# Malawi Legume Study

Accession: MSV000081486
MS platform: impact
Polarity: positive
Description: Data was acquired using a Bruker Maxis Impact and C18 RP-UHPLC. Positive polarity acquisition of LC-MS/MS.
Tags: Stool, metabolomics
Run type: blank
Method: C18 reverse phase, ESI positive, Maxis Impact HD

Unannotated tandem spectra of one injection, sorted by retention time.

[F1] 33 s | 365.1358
103.0494/5.5,
166.9736/5.7,
189.0407/6.2,
202.9856/8.4,
243.1001/5.5,
245.0671/6.2,
247.8692/6.0,
253.9664/6.9,
267.8507/8.9,
306.9103/6.5,
308.9061/5.7,
339.2284/9.6,
363.2585/6.9,
365.1324/100.0

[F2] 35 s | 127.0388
83.0572/2.5,
84.9592/20.8,
97.9962/3.8,
102.9714/6.7,
108.0446/5.6,
127.0392/100.0

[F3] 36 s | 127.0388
84.0472/6.1,
84.9593/38.0,
88.8747/3.6,
102.9688/14.1,
104.9671/4.8,
108.0228/5.9,
113.9798/3.8,
120.9826/5.1,
127.0388/100.0

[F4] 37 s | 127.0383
84.9580/25.7,
105.0399/6.7,
127.0381/100.0

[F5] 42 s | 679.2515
202.9895/7.8,
228.0710/7.8,
326.1849/7.8,
337.1065/89.4,
338.1057/8.9,
365.0977/7.2,
365.1376/100.0,
366.1344/14.5,
367.1557/7.8,
368.1461/7.8,
456.0466/8.9,
500.9376/7.8,
529.2019/7.8,
622.0343/13.4

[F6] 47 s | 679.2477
207.0550/7.1,
263.9474/8.5,
285.9022/8.1,
312.9227/9.8,
314.8786/7.1,
337.1025/21.0,
338.1140/14.9,
353.0964/8.1,
365.1350/100.0,
366.1412/32.9,
417.1323/8.1,
434.4541/13.6,
539.0212/15.3,
573.1773/7.8

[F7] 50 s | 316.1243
105.0334/10.5,
149.0597/100.0,
150.0628/12.2

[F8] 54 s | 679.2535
149.0579/8.9,
195.9879/8.9,
272.9009/8.3,
337.1037/62.1,
365.0893/9.2,
365.1337/100.0,
366.1364/12.4,
371.2169/9.5,
399.0551/7.7,
428.8520/8.3,
454.8836/8.3,
523.5623/10.1,
622.0250/14.2,
641.0071/8.6

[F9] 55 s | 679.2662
113.0924/9.6,
215.0358/12.3,
242.1167/8.9,
272.9138/9.2,
320.1412/8.9,
337.1026/44.5,
362.1975/9.2,
365.1330/100.0,
366.1411/15.1,
516.9129/8.6,
516.9487/8.9,
594.8267/8.9,
605.9890/9.2,
622.0453/16.8

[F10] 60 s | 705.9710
146.9983/9.7,
274.9273/8.3,
335.9614/10.3,
342.0496/8.3,
365.1348/14.7,
367.0617/9.7,
388.2071/9.7,
400.0833/9.0,
402.7047/12.0,
406.9810/8.7,
614.1052/10.0,
643.8935/9.0,
644.0135/100.0,
645.0244/23.3

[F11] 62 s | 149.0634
77.0380/7.4,
88.0759/8.5,
98.0182/7.1,
105.0315/100.0,
106.0365/9.9,
116.9638/9.9,
119.0201/5.9,
122.0702/7.1,
130.0909/4.8,
134.0202/8.5

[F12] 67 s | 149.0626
87.0435/1.5,
104.0019/1.5,
105.0320/10.9,
113.8732/1.5,
117.0191/1.4,
126.0210/1.3,
126.9748/1.3,
130.0790/2.1,
132.1054/1.3,
136.0452/1.3,
138.0331/2.0,
140.0101/1.4,
144.9653/1.4,
149.0596/100.0

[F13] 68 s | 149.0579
77.0352/2.3,
84.9574/2.2,
89.0605/1.9,
99.0031/2.9,
102.9697/2.2,
105.0035/2.5,
105.0343/33.0,
106.0388/2.5,
119.9523/2.9,
145.0513/2.7,
149.0598/100.0

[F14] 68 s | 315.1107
105.0320/13.7,
149.0598/100.0,
150.0630/13.8

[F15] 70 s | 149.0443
77.0383/10.9,
105.0350/100.0,
107.0214/19.8,
130.0879/12.5

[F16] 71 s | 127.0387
84.0440/4.9,
84.9588/16.1,
102.9715/6.9,
108.0383/5.7,
109.0289/4.7,
127.0388/100.0

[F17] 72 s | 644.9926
149.0578/42.6,
160.9909/42.6,
201.0064/44.3,
272.0735/37.7,
272.9487/44.3,
282.0125/52.5,
332.9592/63.9,
337.1002/100.0,
357.2345/42.6,
471.7054/49.2,
499.9982/39.4,
558.1125/42.6,
622.0515/42.6,
641.6047/42.6

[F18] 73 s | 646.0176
292.9691/3.6,
337.1030/15.7,
363.0313/3.4,
643.8955/5.5,
644.0114/100.0

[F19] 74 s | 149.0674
77.0398/7.3,
105.0319/100.0,
105.9637/6.1,
121.0281/4.9,
122.0035/7.3,
122.0203/15.2,
126.0169/10.1,
126.9993/8.5,
130.0180/7.0,
130.0864/7.3,
132.1010/5.8,
136.9929/9.4,
146.0276/7.6

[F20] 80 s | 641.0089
164.9766/71.8,
249.0832/69.2,
297.9969/64.1,
334.8824/69.2,
337.1056/89.8,
346.9166/64.1,
347.1876/61.6,
365.1501/76.9,
453.9677/64.1,
499.9984/76.9,
602.0111/84.7,
602.6955/66.7,
603.1039/82.1,
622.0301/100.0

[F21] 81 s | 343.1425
95.8853/12.3,
103.0741/7.4,
105.0347/12.3,
163.0748/100.0,
164.0748/22.7,
167.0750/7.7,
180.9872/8.0,
204.9364/8.0,
205.1288/8.6,
214.2721/8.0,
236.9920/9.5,
283.0255/12.3,
297.0416/12.9,
341.2748/8.6

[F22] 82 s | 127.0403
84.9587/39.5,
100.0855/6.2,
105.0410/5.3,
108.0437/5.5,
110.0476/4.2,
110.0617/6.2,
120.9805/4.2,
127.0388/100.0

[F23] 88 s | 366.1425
153.0899/87.8,
197.0141/66.7,
198.9269/100.0,
279.0544/54.5,
283.0765/75.8,
287.2840/75.8,
291.9551/60.6,
295.3472/60.6,
307.1816/66.7,
314.9702/63.6,
315.0527/75.8,
339.2201/69.7,
349.2379/87.8

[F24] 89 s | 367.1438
161.1348/6.9,
218.0018/6.7,
219.0268/6.4,
235.0863/5.1,
250.9449/5.9,
262.9491/7.7,
267.0658/6.7,
270.8933/5.1,
288.9186/5.1,
300.9155/6.4,
335.9633/4.6,
349.3025/6.9,
365.1392/100.0,
365.1840/10.0

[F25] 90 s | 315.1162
105.0332/15.0,
149.0594/100.0,
150.0631/17.3

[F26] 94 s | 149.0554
98.9836/7.5,
105.0338/100.0,
106.0305/10.8,
124.0189/13.1,
125.0422/9.0,
132.0017/9.3

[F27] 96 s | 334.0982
105.0313/19.8,
106.0342/6.0,
109.9947/3.8,
149.0222/3.2,
149.0593/100.0,
150.0583/9.4,
151.0631/4.8,
189.9682/3.9,
285.0681/5.1,
324.3586/3.6,
334.1020/4.8

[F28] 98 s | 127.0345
84.9596/33.4,
86.9559/6.0,
98.0674/3.8,
99.9500/3.8,
116.9691/3.3,
127.0383/100.0

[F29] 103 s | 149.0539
95.0489/12.9,
105.0325/100.0,
106.0350/22.5,
114.0316/16.9,
122.0147/27.0,
123.0112/10.1,
130.0869/13.5,
131.0143/11.2,
132.0009/15.7,
133.0577/10.1,
138.0244/15.7

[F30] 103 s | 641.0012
188.9796/42.8,
269.0715/54.0,
288.9810/42.8,
313.9451/44.4,
334.0974/42.8,
337.0750/42.8,
337.1099/42.8,
363.8807/42.8,
401.0544/50.8,
443.1871/46.0,
449.1797/49.2,
582.0092/52.4,
602.0272/71.4,
640.9995/100.0

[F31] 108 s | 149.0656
77.0374/6.2,
95.0826/6.0,
105.0067/4.5,
105.0327/100.0,
106.0363/5.0,
108.9102/6.9,
113.9482/5.5,
121.0326/5.0,
122.0160/7.2,
129.0429/5.0,
130.0862/7.2,
132.0069/11.2,
134.0110/6.5,
138.0388/9.8

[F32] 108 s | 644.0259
149.0686/66.6,
171.9528/68.8,
176.0279/56.2,
313.2121/52.1,
331.9531/58.4,
337.1154/100.0,
342.0336/58.4,
374.8288/68.8,
390.1038/58.4,
512.9633/68.8,
537.8370/54.1,
558.8450/72.9,
602.0343/60.4,
641.5036/75.0

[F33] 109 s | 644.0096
149.0674/2.9,
249.0685/3.1,
269.1243/2.7,
309.9908/2.7,
396.1632/2.7,
451.1484/2.9,
462.0434/2.7,
500.0262/3.0,
513.0231/2.7,
570.9155/2.9,
640.9993/14.4,
641.5033/6.7,
641.7361/5.3,
644.0143/100.0

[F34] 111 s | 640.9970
233.9544/28.6,
237.0685/33.3,
254.9286/40.9,
277.0873/26.7,
306.0254/47.6,
337.0986/24.8,
373.9584/27.6,
374.0516/29.5,
400.8210/26.7,
461.9572/31.4,
511.8524/25.7,
602.0252/46.7,
622.0077/32.4,
641.0059/100.0

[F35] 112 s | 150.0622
105.0332/100.0,
123.0742/16.6,
128.0018/11.8,
150.0615/51.3

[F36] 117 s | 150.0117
91.0496/12.2,
96.9969/11.3,
105.0336/100.0,
106.0099/10.8,
106.0382/18.5,
128.0241/22.5,
132.0028/7.2,
134.0990/14.4,
150.0117/79.3

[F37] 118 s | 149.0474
90.9041/7.6,
105.0096/7.9,
105.0337/100.0,
109.0390/6.4,
122.0188/6.1,
124.9856/6.1,
132.0017/7.0

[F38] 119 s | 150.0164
88.0134/15.6,
105.0340/87.8,
105.0680/12.2,
106.0351/10.6,
110.0097/15.6,
115.9768/16.1,
122.0178/12.8,
126.9944/11.1,
132.0041/34.4,
133.0741/14.5,
150.0154/100.0

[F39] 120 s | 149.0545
99.0059/9.1,
104.0091/8.5,
105.0328/100.0,
106.0367/11.3,
125.0046/6.0,
126.9900/5.5,
131.0923/6.0,
132.0029/8.8,
132.1023/4.4,
138.9838/4.7

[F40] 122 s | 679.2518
174.8782/10.9,
269.0781/7.2,
298.9827/7.9,
337.1036/64.8,
339.1094/8.6,
365.1369/100.0,
366.1415/37.2,
457.8107/9.9,
463.8928/8.2,
509.8723/9.2,
511.8634/7.9,
524.9778/10.2,
610.8790/7.6,
622.0458/10.9

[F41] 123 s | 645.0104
224.0664/38.0,
293.9872/38.0,
295.9688/30.4,
334.0636/29.3,
334.0991/65.2,
337.1036/42.4,
365.1457/28.2,
366.1209/35.8,
390.4401/34.8,
451.0711/28.2,
475.9957/28.2,
520.9313/28.2,
622.0392/31.5,
645.0109/100.0

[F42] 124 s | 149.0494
95.0478/8.2,
96.0530/4.5,
97.9899/5.6,
105.0322/100.0,
106.0371/9.6,
113.0182/4.8,
121.0021/10.9,
122.0149/4.5,
130.0879/18.9,
132.0081/7.4,
142.9836/6.4

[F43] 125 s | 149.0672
88.9468/7.9,
95.0474/8.7,
105.0319/100.0,
117.0171/11.7,
122.0173/8.7,
132.0107/13.3,
134.8519/10.0,
142.0208/6.7

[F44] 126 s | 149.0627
77.0376/3.7,
99.0158/3.8,
105.0330/18.8,
114.0241/3.7,
121.9983/3.7,
122.0187/4.6,
129.9852/3.2,
138.0280/3.8,
149.0598/100.0

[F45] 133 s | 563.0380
175.0417/6.8,
229.0712/6.5,
252.0728/8.5,
271.0142/5.8,
271.9954/5.8,
272.0232/8.8,
292.9503/8.8,
293.0135/100.0,
294.0161/17.5,
327.1919/6.0,
415.7067/6.5,
466.2383/6.3,
521.5974/6.0,
522.5471/7.0

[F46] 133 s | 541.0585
88.8803/5.4,
108.0468/13.2,
116.0244/7.0,
156.0115/72.6,
157.0095/9.7,
158.0086/12.8,
271.0320/100.0,
272.0349/12.2,
273.0191/9.1,
345.0042/7.0,
363.0150/10.1,
390.1306/9.1,
417.1124/7.4,
422.0226/5.6

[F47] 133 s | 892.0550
156.0115/19.5,
271.0314/48.3,
273.0281/4.6,
287.9475/4.1,
337.1108/4.4,
351.9581/4.3,
411.9853/4.4,
455.9831/5.2,
477.9938/5.0,
540.0021/4.5,
558.0128/4.6,
622.0322/100.0,
623.0246/16.7,
623.0726/4.9

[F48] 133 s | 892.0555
112.0527/5.7,
126.0345/5.9,
156.0149/19.9,
157.0137/9.4,
271.0314/43.8,
413.9989/7.7,
540.0089/14.5,
558.0207/5.9,
611.3458/7.2,
622.0316/100.0,
623.0276/14.3,
625.0738/7.8,
658.6148/6.7,
689.5239/7.3

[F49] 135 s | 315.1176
105.0317/13.5,
149.0595/100.0,
150.0624/16.6

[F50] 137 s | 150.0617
77.0373/11.6,
80.0567/16.8,
95.0832/11.6,
105.0334/100.0,
106.0398/11.0,
127.0038/20.6,
129.0259/21.9,
132.0034/17.4,
136.9930/16.8,
147.0320/17.4,
150.0636/72.3

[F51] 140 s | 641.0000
224.9196/26.9,
267.9409/24.0,
329.1711/33.6,
333.7931/26.0,
371.2259/23.1,
405.9552/23.1,
426.8577/25.0,
453.3377/27.9,
522.9746/26.0,
565.8776/26.0,
602.0098/54.8,
603.0183/26.9,
622.0354/29.8,
640.9970/100.0

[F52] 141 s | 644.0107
285.0717/3.9,
338.1182/3.6,
422.4020/5.1,
452.9762/4.2,
469.4114/5.4,
511.0927/4.0,
552.0239/3.6,
561.1503/3.7,
587.7134/3.6,
596.4086/3.6,
640.9963/17.7,
641.3710/6.4,
641.6781/4.2,
644.0092/100.0

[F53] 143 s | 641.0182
313.0008/73.7,
346.9942/57.9,
350.9263/84.2,
385.9333/81.6,
403.0487/68.4,
415.9658/68.4,
482.9825/92.1,
483.9878/84.2,
493.1373/78.9,
526.6905/86.8,
538.2382/63.2,
541.0045/73.7,
602.0125/63.2,
622.0288/100.0

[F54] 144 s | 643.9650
234.9802/49.3,
240.0315/41.8,
289.9296/44.8,
329.1385/73.1,
333.1263/44.8,
432.9761/43.3,
466.0385/41.8,
482.0743/46.3,
520.8427/40.3,
551.4920/43.3,
601.9798/43.3,
602.0180/100.0,
619.0092/46.3,
640.9836/80.6

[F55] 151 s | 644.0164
149.0615/5.1,
293.9576/6.0,
307.9678/5.1,
312.0585/5.8,
321.8935/5.4,
350.9463/4.9,
360.3677/7.0,
376.9677/5.8,
442.8455/5.1,
518.0179/5.1,
597.8633/5.2,
602.0037/4.9,
603.0353/5.1,
644.0118/100.0

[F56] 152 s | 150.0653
91.0585/15.5,
105.0335/100.0,
106.0365/15.5,
114.9835/19.9,
128.9831/16.2,
144.9999/14.3,
150.0636/34.8

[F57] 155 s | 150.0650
78.9942/13.0,
88.0459/13.0,
105.0336/100.0,
106.0352/12.6,
117.0196/16.7,
122.0183/18.6,
126.9911/11.6,
131.0883/8.8,
132.1012/18.6,
150.0651/94.8

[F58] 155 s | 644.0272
149.0613/46.0,
230.9008/30.1,
247.9359/24.8,
290.9272/27.4,
337.0977/61.0,
346.9315/29.2,
348.8463/26.5,
408.0229/31.8,
469.0499/35.4,
504.0395/28.3,
593.7924/33.6,
602.0319/100.0,
622.0264/29.2,
642.5073/25.7

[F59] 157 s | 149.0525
78.9956/8.3,
95.0823/6.3,
105.0346/100.0,
106.0334/14.6,
129.9985/6.0,
130.0846/10.3,
132.0015/7.0,
141.9386/5.6

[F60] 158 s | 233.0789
128.0245/11.8,
155.9716/8.6,
174.0998/8.0,
179.0023/6.9,
181.0277/6.2,
203.9989/6.9,
205.0115/8.3,
209.0630/8.3,
224.0462/9.7,
228.9550/5.5,
233.0774/100.0

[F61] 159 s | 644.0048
183.0150/6.2,
202.0738/6.4,
219.0326/7.6,
274.0598/7.6,
309.9985/6.2,
370.8843/6.4,
377.9423/6.2,
382.3982/7.6,
414.2011/6.9,
422.6711/12.2,
427.1811/6.2,
532.0444/6.2,
602.0191/6.2,
644.0097/100.0

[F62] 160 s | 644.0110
149.0591/6.7,
164.9588/5.0,
246.9694/6.2,
301.9784/5.0,
336.9271/6.2,
337.0989/7.8,
355.8745/5.0,
365.1432/6.2,
429.0137/5.0,
448.8983/5.0,
490.8951/5.8,
566.0248/5.8,
641.0071/12.2,
644.0136/100.0

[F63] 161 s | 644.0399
248.9814/15.7,
258.0193/16.2,
304.9306/18.2,
337.0996/20.2,
441.1179/16.7,
512.9424/15.2,
554.0748/23.7,
571.8343/15.7,
578.5106/14.6,
602.0309/40.9,
622.0358/19.7,
641.0031/100.0,
641.4930/23.2,
642.0016/25.3

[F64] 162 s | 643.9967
149.0598/28.1,
164.9277/24.2,
227.0346/21.1,
288.9997/19.5,
337.0978/33.6,
432.9588/21.9,
452.8214/24.2,
487.0505/28.9,
502.2682/22.7,
526.9437/29.7,
548.8040/21.1,
553.9322/25.8,
602.0302/32.8,
640.9937/100.0

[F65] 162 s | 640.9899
126.0588/71.4,
166.8299/85.7,
191.0199/77.1,
228.2143/91.4,
242.1218/68.6,
295.9054/100.0,
302.0203/91.4,
332.9877/80.0,
344.1999/91.4,
366.8878/71.4,
503.9721/88.6,
532.7880/80.0,
559.8771/94.3,
582.0021/91.4

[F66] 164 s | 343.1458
85.1056/11.3,
89.0588/8.1,
135.1163/8.1,
163.0752/100.0,
173.0102/8.1,
176.9994/8.4,
190.9603/8.7,
205.9698/9.6,
227.0122/7.8,
281.1604/10.7,
298.0102/13.6,
305.1243/7.5,
332.2194/8.1,
341.2518/8.4

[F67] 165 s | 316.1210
105.0330/12.4,
149.0594/100.0,
150.0627/13.4

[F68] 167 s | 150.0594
77.0371/13.8,
88.0147/10.7,
105.0324/100.0,
106.0414/18.9,
119.0332/12.2,
126.9210/11.7,
128.0217/14.3,
146.0302/13.8,
147.0377/19.4,
150.0623/45.9

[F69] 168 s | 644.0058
149.0573/11.2,
196.9848/4.9,
214.9752/4.3,
339.9364/4.1,
441.1245/5.4,
461.4724/5.4,
514.4244/4.8,
542.7642/4.3,
561.9442/4.4,
595.9116/4.6,
602.0289/11.7,
631.0612/4.4,
641.0041/8.6,
644.0131/100.0

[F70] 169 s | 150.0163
83.0827/18.9,
105.0341/100.0,
121.0389/16.0,
122.0185/49.0,
132.1028/26.4,
146.0287/22.6,
150.0175/53.8

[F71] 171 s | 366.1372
112.9914/23.8,
117.9899/25.4,
184.9493/23.0,
190.0441/36.5,
192.8828/22.2,
193.0349/22.2,
195.0773/25.4,
197.0447/19.8,
205.0321/30.2,
215.0167/19.8,
239.0993/22.2,
290.9475/24.6,
304.8748/22.2,
366.1387/100.0

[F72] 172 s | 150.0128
104.0099/22.0,
105.0324/100.0,
110.0160/29.9,
119.0319/30.7,
131.0904/25.2,
131.9316/16.5,
138.0341/19.7,
146.0232/57.4,
150.0123/42.5

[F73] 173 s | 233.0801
93.0695/5.3,
99.9831/6.7,
105.0337/15.0,
134.9983/10.0,
192.9548/8.9,
193.0002/5.6,
200.9619/6.7,
205.0507/5.0,
215.0210/5.3,
215.0632/5.0,
215.1293/12.0,
229.9965/7.2,
233.0789/100.0

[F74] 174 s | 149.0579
90.9037/2.1,
91.0554/2.5,
99.0176/2.8,
104.0122/3.3,
105.0342/29.3,
105.9695/1.8,
122.0169/1.8,
125.0317/2.1,
127.0010/2.8,
144.9832/2.0,
149.0591/100.0

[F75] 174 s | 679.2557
141.0951/11.9,
187.9748/8.8,
203.0181/8.8,
325.1125/8.5,
337.1025/57.4,
338.1121/18.5,
362.3746/15.4,
365.1354/100.0,
366.1306/8.8,
389.3835/9.4,
592.0165/8.8,
597.3790/9.7,
607.9775/10.3,
622.0285/15.4

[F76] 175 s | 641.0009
149.0601/44.6,
194.9412/40.5,
252.9519/35.1,
308.2000/36.5,
315.1074/37.8,
329.9684/37.8,
343.1187/39.2,
369.0037/44.6,
413.0897/41.9,
473.1036/35.1,
508.5072/37.8,
511.8992/39.2,
554.9351/37.8,
602.0369/100.0

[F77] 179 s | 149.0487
80.9452/14.9,
105.0323/100.0,
106.0373/20.8,
108.9605/14.9,
129.9897/14.9,
130.0292/12.5,
132.0040/36.9,
134.0607/15.5

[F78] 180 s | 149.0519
105.0340/100.0,
119.0229/13.7,
125.0230/12.9,
128.0198/12.9,
139.0133/10.0,
146.0273/12.5

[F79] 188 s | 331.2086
105.0333/4.2,
149.0601/59.1,
150.0634/6.0,
165.0452/1.8,
215.0974/2.9,
245.0811/2.8,
260.1260/2.1,
329.1527/3.0,
329.1969/6.4,
331.2103/100.0

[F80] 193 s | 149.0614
105.0324/13.8,
106.0368/1.1,
122.0167/0.9,
125.0235/1.5,
126.9533/1.8,
128.9890/1.2,
129.0978/2.3,
131.9984/1.6,
146.0274/1.1,
149.0599/100.0

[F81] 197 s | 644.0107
145.0479/5.7,
149.0597/11.6,
184.0772/6.1,
202.1233/5.7,
234.9842/8.5,
337.0945/7.9,
354.9322/5.7,
460.5254/5.7,
540.0095/5.7,
570.9536/6.3,
602.0317/10.7,
603.9366/7.7,
641.3520/8.1,
644.0118/100.0

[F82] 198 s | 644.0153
259.7601/3.5,
282.0815/4.6,
333.1409/3.8,
358.4217/4.4,
440.9893/4.1,
485.8837/3.6,
498.9500/3.9,
520.0232/3.8,
533.9258/4.8,
558.0186/4.1,
565.0355/3.9,
602.0034/5.7,
641.0102/14.1,
644.0111/100.0

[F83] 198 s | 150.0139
105.0349/95.6,
116.0576/73.9,
131.9998/100.0,
135.9933/67.4

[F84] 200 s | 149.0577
91.8991/2.7,
95.0500/2.6,
99.0444/3.6,
105.0315/16.8,
106.0412/2.7,
122.0187/2.3,
128.9931/2.8,
131.0894/2.4,
132.0016/2.5,
133.0412/2.7,
149.0605/100.0

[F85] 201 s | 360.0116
94.0663/8.1,
149.0213/8.1,
163.0758/100.0,
173.0483/8.4,
201.0407/8.7,
205.0138/10.4,
206.0181/8.7,
206.9731/9.7,
219.0838/13.1,
248.9530/7.7,
250.0501/8.7,
287.0958/8.1,
303.9929/9.4,
310.0518/8.1

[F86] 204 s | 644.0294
117.9223/60.9,
152.8710/51.5,
245.0676/53.1,
270.9254/51.5,
290.9054/48.4,
331.2185/53.1,
338.1108/100.0,
364.9047/46.9,
403.0341/45.3,
420.4120/45.3,
435.0273/45.3,
508.1203/50.0,
535.1038/64.1,
602.0252/65.6

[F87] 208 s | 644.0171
163.0759/6.2,
185.0498/7.2,
218.1269/6.0,
285.0606/8.1,
337.1019/9.1,
351.1779/6.0,
367.1065/6.6,
370.3389/6.0,
443.0284/7.0,
506.0557/7.6,
558.4970/6.6,
602.0255/6.2,
641.5093/17.5,
644.0142/100.0

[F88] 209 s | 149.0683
88.0748/6.6,
91.0527/9.3,
105.0344/100.0,
106.0313/6.0,
106.9628/9.0,
117.0121/7.0,
122.0207/7.6

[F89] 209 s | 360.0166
131.1066/12.5,
149.0619/7.3,
163.0769/100.0,
215.0184/7.3,
224.0794/7.6,
294.9449/6.4,
307.0070/7.0,
329.0467/7.3,
329.9113/7.9,
330.0009/8.8,
331.2105/8.5,
332.0453/8.2,
335.2180/6.4,
340.0096/8.5

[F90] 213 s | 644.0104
197.0123/11.0,
286.9610/8.0,
313.0234/8.0,
337.1227/9.9,
348.1723/9.6,
355.2481/8.0,
394.0729/8.0,
402.7820/7.4,
406.0641/9.1,
499.4905/7.4,
550.9259/8.8,
602.0223/8.0,
641.4951/8.0,
644.0134/100.0

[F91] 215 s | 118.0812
77.0026/74.3,
94.0138/100.0
